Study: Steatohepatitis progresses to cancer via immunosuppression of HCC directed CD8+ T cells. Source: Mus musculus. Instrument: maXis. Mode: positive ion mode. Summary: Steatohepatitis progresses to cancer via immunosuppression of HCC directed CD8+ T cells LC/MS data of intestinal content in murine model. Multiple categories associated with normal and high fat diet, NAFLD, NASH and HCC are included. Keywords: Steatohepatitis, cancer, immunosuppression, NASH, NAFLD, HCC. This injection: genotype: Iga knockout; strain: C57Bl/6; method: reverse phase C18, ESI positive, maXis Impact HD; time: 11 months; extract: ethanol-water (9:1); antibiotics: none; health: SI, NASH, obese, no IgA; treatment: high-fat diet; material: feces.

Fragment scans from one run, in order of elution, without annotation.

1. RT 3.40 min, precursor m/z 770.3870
M/Z|Intensity
120.085|14
201.123|15
227.105|11
388.111|12
612.805|11
661.339|46
661.841|42
662.336|29
767.381|17
770.386|100

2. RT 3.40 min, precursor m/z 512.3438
M/Z|Intensity
86.098|38
120.079|31
129.104|32
143.117|44
159.089|32
229.153|32
369.289|31
397.287|100
495.286|36
512.343|68

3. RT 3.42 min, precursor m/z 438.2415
M/Z|Intensity
86.098|45
120.084|37
129.103|39
159.092|28
215.133|28
218.148|32
381.225|37
421.211|51
429.727|31
438.242|100

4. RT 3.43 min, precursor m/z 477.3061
M/Z|Intensity
86.098|45
155.081|13
199.180|51
200.183|10
227.175|100
228.178|10
284.122|23
340.260|38
364.219|21
477.307|81

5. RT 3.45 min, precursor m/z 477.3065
M/Z|Intensity
86.098|53
155.082|14
199.181|52
227.176|100
228.178|14
284.125|25
340.260|41
364.221|27
397.211|11
477.305|76

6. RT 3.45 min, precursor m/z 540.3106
M/Z|Intensity
86.097|69
102.057|40
201.089|75
215.135|45
229.154|100
340.158|60
395.488|44
427.256|76
538.284|41
538.775|68

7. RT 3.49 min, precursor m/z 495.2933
M/Z|Intensity
86.098|62
120.082|99
136.074|23
175.120|38
201.122|32
219.151|52
229.156|48
244.092|20
247.148|44
495.294|100

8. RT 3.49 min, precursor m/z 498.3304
M/Z|Intensity
86.099|38
120.081|53
136.075|26
201.123|44
219.153|22
229.120|32
229.154|100
247.150|32
495.291|36
495.795|52

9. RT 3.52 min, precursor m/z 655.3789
M/Z|Intensity
86.099|36
147.076|58
212.103|33
260.158|43
427.210|33
471.258|100
472.261|36
652.350|33
653.356|37
655.375|57

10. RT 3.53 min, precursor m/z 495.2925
M/Z|Intensity
84.084|15
120.085|46
136.077|21
175.115|17
215.140|23
219.149|30
229.154|34
247.147|24
484.252|17
495.292|100

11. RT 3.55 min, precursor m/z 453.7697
M/Z|Intensity
86.098|100
110.073|28
136.076|29
159.078|26
187.072|24
217.120|22
229.118|29
229.156|78
267.178|32
453.766|25

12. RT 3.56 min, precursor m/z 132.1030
M/Z|Intensity
86.098|100
90.950|4
97.992|3
113.051|5
113.966|8
116.074|7
120.027|9
122.025|5
132.103|63

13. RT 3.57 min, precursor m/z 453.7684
M/Z|Intensity
86.098|48
136.075|20
147.116|33
187.073|14
215.142|13
227.176|21
229.157|100
360.738|26
452.233|17
453.771|16

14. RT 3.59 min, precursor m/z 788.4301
M/Z|Intensity
86.097|11
169.131|11
231.119|11
242.147|11
276.141|13
370.208|14
419.230|16
489.288|12
517.270|19
788.427|100

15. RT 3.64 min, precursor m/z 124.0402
M/Z|Intensity
78.035|4
95.053|6
113.962|4
124.040|100

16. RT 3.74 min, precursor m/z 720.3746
M/Z|Intensity
200.140|50
428.219|100
429.226|36
430.210|40
456.243|37
717.331|71
717.403|60
718.349|60
718.385|60
720.377|75

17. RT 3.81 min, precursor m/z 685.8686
M/Z|Intensity
86.097|20
129.102|16
183.153|15
187.144|24
197.131|27
209.105|17
215.137|14
242.148|15
641.339|15
685.872|100

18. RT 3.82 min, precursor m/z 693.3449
M/Z|Intensity
155.083|48
157.132|35
244.160|38
300.154|51
579.315|48
579.819|30
690.380|27
691.346|32
691.377|30
693.345|100

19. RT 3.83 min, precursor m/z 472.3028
M/Z|Intensity
86.099|100
120.079|65
184.108|18
212.103|68
233.167|77
246.180|23
261.161|68
342.226|28
452.725|21
472.299|54

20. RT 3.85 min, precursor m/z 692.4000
M/Z|Intensity
86.098|26
120.082|25
155.083|18
244.167|55
254.147|32
579.318|100
579.820|41
580.307|21
690.368|20
692.397|85

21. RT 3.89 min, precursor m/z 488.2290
M/Z|Intensity
86.100|24
120.085|30
148.056|18
159.093|29
195.088|21
201.124|22
302.153|36
334.178|19
343.221|18
488.226|100

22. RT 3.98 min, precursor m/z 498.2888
M/Z|Intensity
126.023|80
213.124|39
337.253|39
355.268|34
462.263|59
463.268|33
480.278|100
481.280|37
496.317|24
498.294|73

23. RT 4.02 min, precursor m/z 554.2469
M/Z|Intensity
229.154|3
366.109|2
480.275|2
500.212|6
518.226|14
519.229|6
536.235|22
537.240|9
538.231|3
554.247|100

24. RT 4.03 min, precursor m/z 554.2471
M/Z|Intensity
139.050|2
462.262|2
500.215|3
501.222|2
518.221|14
519.231|3
536.233|24
537.240|9
538.250|2
554.247|100

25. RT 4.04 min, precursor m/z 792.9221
M/Z|Intensity
337.253|23
462.273|41
480.277|100
481.280|44
500.212|22
518.228|41
519.227|17
536.237|46
537.240|18
538.280|17

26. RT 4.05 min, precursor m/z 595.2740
M/Z|Intensity
462.264|12
518.227|13
519.223|6
536.235|32
537.238|7
554.245|100
555.248|29
556.245|6
572.255|19
573.262|7

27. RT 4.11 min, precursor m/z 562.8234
M/Z|Intensity
120.083|30
171.152|29
199.145|34
217.135|27
245.120|30
342.175|33
344.183|49
463.753|100
560.255|69
561.265|40

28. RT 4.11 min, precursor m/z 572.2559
M/Z|Intensity
516.185|65
518.222|23
534.200|49
535.203|31
552.207|65
553.211|37
554.248|47
569.225|22
570.225|100
572.261|27

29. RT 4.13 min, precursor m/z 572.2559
M/Z|Intensity
500.149|20
516.180|46
518.222|26
534.197|55
552.205|72
553.217|43
554.245|49
555.246|21
570.223|100
572.263|38

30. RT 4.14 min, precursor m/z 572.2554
M/Z|Intensity
516.185|24
534.198|38
535.194|23
536.232|24
552.208|72
553.209|24
554.253|70
570.220|100
570.353|24
572.261|41
